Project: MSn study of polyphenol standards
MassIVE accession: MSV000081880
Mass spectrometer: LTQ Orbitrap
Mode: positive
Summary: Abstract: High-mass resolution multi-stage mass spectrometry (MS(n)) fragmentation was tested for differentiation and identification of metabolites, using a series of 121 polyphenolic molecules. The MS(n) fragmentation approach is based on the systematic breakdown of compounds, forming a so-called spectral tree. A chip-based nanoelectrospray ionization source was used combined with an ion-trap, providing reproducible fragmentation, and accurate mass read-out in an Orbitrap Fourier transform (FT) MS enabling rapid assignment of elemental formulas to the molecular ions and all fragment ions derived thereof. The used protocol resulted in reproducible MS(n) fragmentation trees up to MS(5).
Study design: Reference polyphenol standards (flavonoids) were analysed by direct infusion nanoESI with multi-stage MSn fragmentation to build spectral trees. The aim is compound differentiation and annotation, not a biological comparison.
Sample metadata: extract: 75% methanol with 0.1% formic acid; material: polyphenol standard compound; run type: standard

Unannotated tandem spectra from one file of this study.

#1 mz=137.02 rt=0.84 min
m/z=50.926; RelativeIntensity=38
m/z=55.018; RelativeIntensity=59
m/z=63.075; RelativeIntensity=37
m/z=68.997; RelativeIntensity=115
m/z=77.070; RelativeIntensity=45
m/z=81.033; RelativeIntensity=931
m/z=83.906; RelativeIntensity=57
m/z=91.042; RelativeIntensity=44
m/z=93.033; RelativeIntensity=200
m/z=105.858; RelativeIntensity=48
m/z=107.013; RelativeIntensity=407
m/z=108.020; RelativeIntensity=699
m/z=109.028; RelativeIntensity=999
m/z=121.962; RelativeIntensity=44
m/z=129.842; RelativeIntensity=41
m/z=129.989; RelativeIntensity=46
m/z=137.023; RelativeIntensity=123

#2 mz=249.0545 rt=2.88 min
m/z=193.064; RelativeIntensity=11
m/z=194.072; RelativeIntensity=37
m/z=195.080; RelativeIntensity=17
m/z=196.051; RelativeIntensity=19
m/z=205.064; RelativeIntensity=16
m/z=221.059; RelativeIntensity=173
m/z=222.067; RelativeIntensity=310
m/z=223.075; RelativeIntensity=337
m/z=224.046; RelativeIntensity=240
m/z=233.059; RelativeIntensity=70
m/z=236.046; RelativeIntensity=999
m/z=249.054; RelativeIntensity=92

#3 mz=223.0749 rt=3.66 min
m/z=59.024; RelativeIntensity=41
m/z=86.951; RelativeIntensity=52
m/z=88.054; RelativeIntensity=42
m/z=98.961; RelativeIntensity=57
m/z=129.106; RelativeIntensity=55
m/z=136.113; RelativeIntensity=41
m/z=141.031; RelativeIntensity=42
m/z=152.020; RelativeIntensity=47
m/z=160.081; RelativeIntensity=43
m/z=165.069; RelativeIntensity=77
m/z=166.077; RelativeIntensity=107
m/z=167.085; RelativeIntensity=272
m/z=168.056; RelativeIntensity=109
m/z=177.069; RelativeIntensity=72
m/z=181.065; RelativeIntensity=87
m/z=192.102; RelativeIntensity=52
m/z=193.064; RelativeIntensity=64
m/z=194.072; RelativeIntensity=471
m/z=195.080; RelativeIntensity=999
m/z=196.051; RelativeIntensity=213
m/z=198.944; RelativeIntensity=70
m/z=205.064; RelativeIntensity=345

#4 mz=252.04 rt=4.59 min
m/z=181.064; RelativeIntensity=16
m/z=195.080; RelativeIntensity=20
m/z=196.051; RelativeIntensity=18
m/z=223.075; RelativeIntensity=346
m/z=224.046; RelativeIntensity=247
m/z=233.059; RelativeIntensity=65
m/z=236.046; RelativeIntensity=999
m/z=252.041; RelativeIntensity=112

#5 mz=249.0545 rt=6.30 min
m/z=165.069; RelativeIntensity=46
m/z=176.061; RelativeIntensity=25
m/z=177.069; RelativeIntensity=21
m/z=193.064; RelativeIntensity=137
m/z=194.072; RelativeIntensity=41
m/z=195.080; RelativeIntensity=15
m/z=205.064; RelativeIntensity=59
m/z=220.051; RelativeIntensity=49
m/z=221.059; RelativeIntensity=326
m/z=222.067; RelativeIntensity=310
m/z=223.075; RelativeIntensity=242
m/z=233.059; RelativeIntensity=55
m/z=236.046; RelativeIntensity=999
m/z=249.054; RelativeIntensity=946

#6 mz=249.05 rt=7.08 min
m/z=63.983; RelativeIntensity=326
m/z=67.914; RelativeIntensity=339
m/z=70.890; RelativeIntensity=338
m/z=71.966; RelativeIntensity=342
m/z=81.018; RelativeIntensity=305
m/z=118.035; RelativeIntensity=325
m/z=120.943; RelativeIntensity=328
m/z=130.963; RelativeIntensity=337
m/z=136.953; RelativeIntensity=370
m/z=166.149; RelativeIntensity=446
m/z=168.161; RelativeIntensity=382
m/z=169.107; RelativeIntensity=364
m/z=193.064; RelativeIntensity=883
m/z=198.955; RelativeIntensity=816
m/z=210.985; RelativeIntensity=321
m/z=217.763; RelativeIntensity=341
m/z=220.248; RelativeIntensity=317
m/z=221.059; RelativeIntensity=999
m/z=225.013; RelativeIntensity=314
m/z=237.183; RelativeIntensity=373
m/z=237.818; RelativeIntensity=319

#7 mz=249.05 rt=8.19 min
m/z=60.066; RelativeIntensity=68
m/z=79.971; RelativeIntensity=81
m/z=82.970; RelativeIntensity=70
m/z=84.911; RelativeIntensity=89
m/z=90.927; RelativeIntensity=92
m/z=123.135; RelativeIntensity=82
m/z=131.920; RelativeIntensity=88
m/z=141.156; RelativeIntensity=83
m/z=148.101; RelativeIntensity=71
m/z=165.069; RelativeIntensity=146
m/z=189.156; RelativeIntensity=81
m/z=189.193; RelativeIntensity=69
m/z=193.064; RelativeIntensity=441
m/z=194.072; RelativeIntensity=131
m/z=205.065; RelativeIntensity=110
m/z=211.086; RelativeIntensity=100
m/z=220.051; RelativeIntensity=304
m/z=221.059; RelativeIntensity=999
m/z=222.067; RelativeIntensity=891
m/z=226.047; RelativeIntensity=70
m/z=232.840; RelativeIntensity=74
m/z=238.247; RelativeIntensity=73

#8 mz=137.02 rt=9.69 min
m/z=55.017; RelativeIntensity=82
m/z=68.997; RelativeIntensity=64
m/z=70.072; RelativeIntensity=35
m/z=74.029; RelativeIntensity=39
m/z=81.033; RelativeIntensity=936
m/z=93.033; RelativeIntensity=187
m/z=95.012; RelativeIntensity=51
m/z=107.012; RelativeIntensity=405
m/z=108.020; RelativeIntensity=678
m/z=109.028; RelativeIntensity=999
m/z=123.853; RelativeIntensity=45
m/z=137.023; RelativeIntensity=135

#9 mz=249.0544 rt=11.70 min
m/z=194.072; RelativeIntensity=37
m/z=195.080; RelativeIntensity=15
m/z=196.051; RelativeIntensity=17
m/z=205.064; RelativeIntensity=17
m/z=221.059; RelativeIntensity=169
m/z=222.067; RelativeIntensity=306
m/z=223.075; RelativeIntensity=338
m/z=224.046; RelativeIntensity=245
m/z=233.059; RelativeIntensity=72
m/z=236.046; RelativeIntensity=999
m/z=249.054; RelativeIntensity=96

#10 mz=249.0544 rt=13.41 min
m/z=165.069; RelativeIntensity=44
m/z=176.062; RelativeIntensity=27
m/z=177.069; RelativeIntensity=19
m/z=193.064; RelativeIntensity=128
m/z=194.072; RelativeIntensity=39
m/z=195.080; RelativeIntensity=14
m/z=205.064; RelativeIntensity=59
m/z=220.051; RelativeIntensity=47
m/z=221.059; RelativeIntensity=325
m/z=222.067; RelativeIntensity=305
m/z=223.075; RelativeIntensity=245
m/z=233.059; RelativeIntensity=54
m/z=236.046; RelativeIntensity=999
m/z=249.054; RelativeIntensity=919

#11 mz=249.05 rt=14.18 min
m/z=74.102; RelativeIntensity=336
m/z=82.084; RelativeIntensity=280
m/z=92.093; RelativeIntensity=286
m/z=97.970; RelativeIntensity=320
m/z=98.978; RelativeIntensity=317
m/z=101.894; RelativeIntensity=283
m/z=105.126; RelativeIntensity=356
m/z=106.019; RelativeIntensity=376
m/z=155.937; RelativeIntensity=299
m/z=159.106; RelativeIntensity=289
m/z=167.863; RelativeIntensity=362
m/z=182.145; RelativeIntensity=300
m/z=193.064; RelativeIntensity=642
m/z=212.009; RelativeIntensity=345
m/z=221.059; RelativeIntensity=999
m/z=230.940; RelativeIntensity=277

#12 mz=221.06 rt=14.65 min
m/z=52.029; RelativeIntensity=65
m/z=56.934; RelativeIntensity=67
m/z=61.094; RelativeIntensity=70
m/z=69.935; RelativeIntensity=66
m/z=70.889; RelativeIntensity=59
m/z=79.889; RelativeIntensity=75
m/z=117.066; RelativeIntensity=65
m/z=119.990; RelativeIntensity=62
m/z=142.968; RelativeIntensity=80
m/z=147.005; RelativeIntensity=74
m/z=165.069; RelativeIntensity=401
m/z=166.077; RelativeIntensity=225
m/z=179.160; RelativeIntensity=69
m/z=193.064; RelativeIntensity=999
m/z=194.072; RelativeIntensity=878
m/z=198.964; RelativeIntensity=200
m/z=205.064; RelativeIntensity=189
m/z=207.091; RelativeIntensity=81
m/z=214.970; RelativeIntensity=63
m/z=221.059; RelativeIntensity=489

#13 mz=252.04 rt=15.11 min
m/z=181.064; RelativeIntensity=17
m/z=195.080; RelativeIntensity=18
m/z=196.051; RelativeIntensity=18
m/z=223.075; RelativeIntensity=345
m/z=224.046; RelativeIntensity=254
m/z=233.059; RelativeIntensity=66
m/z=236.046; RelativeIntensity=999
m/z=252.041; RelativeIntensity=112

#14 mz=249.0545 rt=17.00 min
m/z=56.897; RelativeIntensity=25
m/z=66.950; RelativeIntensity=27
m/z=87.891; RelativeIntensity=24
m/z=92.027; RelativeIntensity=25
m/z=101.087; RelativeIntensity=25
m/z=108.855; RelativeIntensity=24
m/z=109.857; RelativeIntensity=26
m/z=155.100; RelativeIntensity=28
m/z=158.955; RelativeIntensity=26
m/z=162.973; RelativeIntensity=33
m/z=165.070; RelativeIntensity=42
m/z=193.064; RelativeIntensity=137
m/z=198.959; RelativeIntensity=37
m/z=201.233; RelativeIntensity=30
m/z=216.792; RelativeIntensity=25
m/z=216.817; RelativeIntensity=25
m/z=220.052; RelativeIntensity=86
m/z=221.059; RelativeIntensity=351
m/z=222.067; RelativeIntensity=326
m/z=227.757; RelativeIntensity=24
m/z=240.111; RelativeIntensity=31
m/z=249.054; RelativeIntensity=999
